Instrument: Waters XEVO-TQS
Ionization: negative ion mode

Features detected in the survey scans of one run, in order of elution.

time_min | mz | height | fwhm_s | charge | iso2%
3.73 | 268.562 | 1.3e6 | 29 | - | -
3.73 | 173.172 | 1.3e6 | 24 | - | -
3.73 | 267.282 | 1.2e6 | 37 | - | -
3.73 | 171.444 | 1.1e6 | 16 | - | -
3.73 | 265.169 | 9.6e5 | 13 | - | -
3.78 | 137.192 | 1.6e6 | 50 | - | -
3.78 | 266.705 | 1.4e6 | 74 | - | -
3.78 | 200.701 | 1.3e6 | 37 | - | -
3.78 | 119.201 | 1.3e6 | 32 | - | -
3.78 | 186.809 | 1.2e6 | 21 | - | -
3.82 | 117.217 | 1.5e6 | 29 | - | -
3.82 | 141.417 | 1.4e6 | 34 | - | -
3.82 | 248.972 | 1.4e6 | 21 | - | -
3.82 | 255.822 | 1.2e6 | 26 | - | -
3.82 | 222.852 | 1.0e6 | 24 | - | -
3.87 | 200.765 | 1.5e6 | 58 | - | -
3.87 | 241.162 | 1.3e6 | 32 | - | -
3.87 | 158.768 | 1.2e6 | 18 | - | -
3.91 | 201.214 | 1.6e6 | 40 | - | -
3.91 | 180.471 | 1.2e6 | 42 | - | -
3.91 | 125.604 | 1.1e6 | 37 | - | -
3.91 | 200.829 | 1.1e6 | 47 | - | -
3.91 | 240.970 | 9.8e5 | 26 | - | -
3.95 | 156.655 | 1.5e6 | 42 | - | -
3.95 | 128.229 | 1.3e6 | 24 | - | -
3.95 | 136.168 | 1.2e6 | 18 | - | -
3.95 | 128.101 | 1.2e6 | 74 | - | -
3.95 | 214.978 | 1.0e6 | 16 | - | -
3.95 | 154.606 | 8.5e5 | 18 | - | -
4.00 | 118.945 | 1.5e6 | 71 | - | -
4.00 | 479.235 | 1.2e6 | 34 | - | -
4.04 | 451.454 | 1.7e6 | 42 | - | -
4.04 | 477.699 | 1.6e6 | 76 | - | -
4.04 | 186.873 | 1.6e6 | 29 | - | -
4.04 | 88.534 | 1.5e6 | 100 | - | -
4.04 | 171.892 | 1.5e6 | 29 | - | -
4.04 | 158.832 | 1.3e6 | 24 | - | -
4.04 | 119.137 | 1.2e6 | 55 | - | -
4.04 | 340.773 | 1.2e6 | 58 | - | -
4.09 | 171.124 | 1.5e6 | 34 | - | -
